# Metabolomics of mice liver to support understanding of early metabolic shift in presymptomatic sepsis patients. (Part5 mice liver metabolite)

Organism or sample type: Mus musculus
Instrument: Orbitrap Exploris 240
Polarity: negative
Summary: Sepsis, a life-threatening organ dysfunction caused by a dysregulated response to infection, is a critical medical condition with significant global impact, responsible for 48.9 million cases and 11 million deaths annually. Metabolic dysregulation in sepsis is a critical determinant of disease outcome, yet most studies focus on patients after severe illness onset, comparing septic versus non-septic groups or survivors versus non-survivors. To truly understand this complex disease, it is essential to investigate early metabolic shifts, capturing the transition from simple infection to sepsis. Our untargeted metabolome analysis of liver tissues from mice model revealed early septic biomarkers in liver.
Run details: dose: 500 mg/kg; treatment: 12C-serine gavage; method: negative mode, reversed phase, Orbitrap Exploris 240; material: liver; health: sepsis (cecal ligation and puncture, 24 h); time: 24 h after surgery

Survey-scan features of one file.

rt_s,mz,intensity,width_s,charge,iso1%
498,474.193,3.0e4,7,-,-
498,672.780,2.8e4,7,-,-
499,524.849,1.1e5,67,-,-
499,620.763,1.1e5,77,-,-
499,548.798,5.4e4,32,-,-
499,263.866,4.6e4,34,-,-
499,390.872,3.2e4,10,-,-
499,320.834,3.2e4,28,-,-
499,262.858,2.9e4,14,-,-
499,452.850,2.8e4,13,-,-
500,339.807,5.4e4,50,-,-
500,480.811,4.6e4,55,-,-
500,294.880,4.2e4,73,-,-
500,464.879,3.0e4,8,-,-
500,405.849,2.9e4,9,-,-
500,240.855,2.8e4,14,-,-
500,686.752,8.9e4,75,-,-
500,297.827,8.6e4,47,-,-
500,271.893,8.3e4,67,-,-
500,747.692,5.1e4,37,-,-
500,227.901,3.7e4,29,-,-
500,124.891,3.1e4,7,-,-
500,493.819,2.8e4,11,-,-
501,318.872,3.4e4,11,-,-
502,205.014,7.6e4,48,-,-
502,210.867,6.1e4,46,-,-
502,219.845,5.3e4,36,-,-
502,534.781,5.1e4,65,-,-
502,172.909,4.9e4,53,-,-
502,155.897,4.6e4,61,-,-
502,505.801,3.8e4,36,-,-
502,176.949,3.5e4,9,-,-
502,185.845,1.4e5,60,-,-
502,91.912,1.3e5,58,-,-
502,440.886,7.2e4,75,-,-
502,102.933,6.7e4,8,-,-
502,622.761,6.4e4,65,-,-
502,160.893,4.4e4,37,-,-
502,324.908,4.1e4,74,-,-
502,187.889,3.7e4,13,-,-
502,159.008,3.4e4,20,-,-
502,616.768,3.3e4,8,-,-
502,481.792,3.1e4,5,-,-
503,172.894,5.0e4,65,-,-
503,660.824,4.7e4,66,-,-
503,199.900,4.4e4,53,-,-
503,611.718,3.6e4,13,-,-
503,274.960,3.4e4,20,-,-
504,136.902,6.6e4,14,-,-
504,536.805,5.6e4,47,-,-
504,508.874,5.3e4,22,-,-
504,231.871,4.2e4,65,-,-
504,133.904,4.1e4,55,-,-
504,248.922,3.5e4,6,-,-
504,117.000,3.3e4,25,-,-
504,285.853,2.8e4,3,-,-
504,676.797,7.0e4,77,-,-
504,523.775,5.3e4,79,-,-
504,270.971,4.4e4,32,-,-
504,256.868,4.0e4,42,-,-
504,256.921,3.3e4,25,-,-
504,418.846,3.0e4,8,-,-
504,539.825,3.0e4,13,-,-
505,443.831,1.1e5,84,-,-
505,190.888,5.5e4,44,-,-
505,204.018,5.1e4,43,-,-
505,180.919,2.8e4,3,-,-
506,328.213,1.7e5,3,-,-
506,309.857,4.5e4,69,-,-
506,147.942,4.2e4,9,-,-
506,89.941,3.6e4,4,-,-
506,617.768,3.6e4,24,-,-
506,378.918,9.9e4,69,-,-
506,286.051,8.2e4,3,-,-
506,180.906,7.8e4,54,-,-
506,488.829,7.5e4,51,-,-
506,106.944,5.5e4,30,-,-
506,127.942,5.2e4,13,-,-
506,161.894,5.1e4,61,-,-
506,241.914,4.1e4,7,-,-
506,143.932,4.1e4,43,-,-
506,198.932,3.9e4,25,-,-
506,679.705,3.9e4,12,-,-
506,474.192,3.9e4,9,-,-
506,146.884,3.3e4,22,-,-
506,778.711,3.2e4,6,-,-
506,173.876,3.0e4,8,-,-
507,123.878,9.3e4,55,-,-
507,219.951,9.3e4,15,-,-
507,209.923,7.1e4,28,-,-
507,593.796,7.0e4,31,-,-
507,269.877,6.1e4,26,-,-
507,498.785,4.6e4,55,-,-
507,141.936,4.3e4,11,-,-
507,321.872,3.1e4,17,-,-
507,206.979,3.0e4,13,-,-
507,187.873,2.8e4,5,-,-
508,484.789,8.9e4,73,-,-
508,162.893,5.3e4,55,-,-
508,474.781,4.7e4,35,-,-
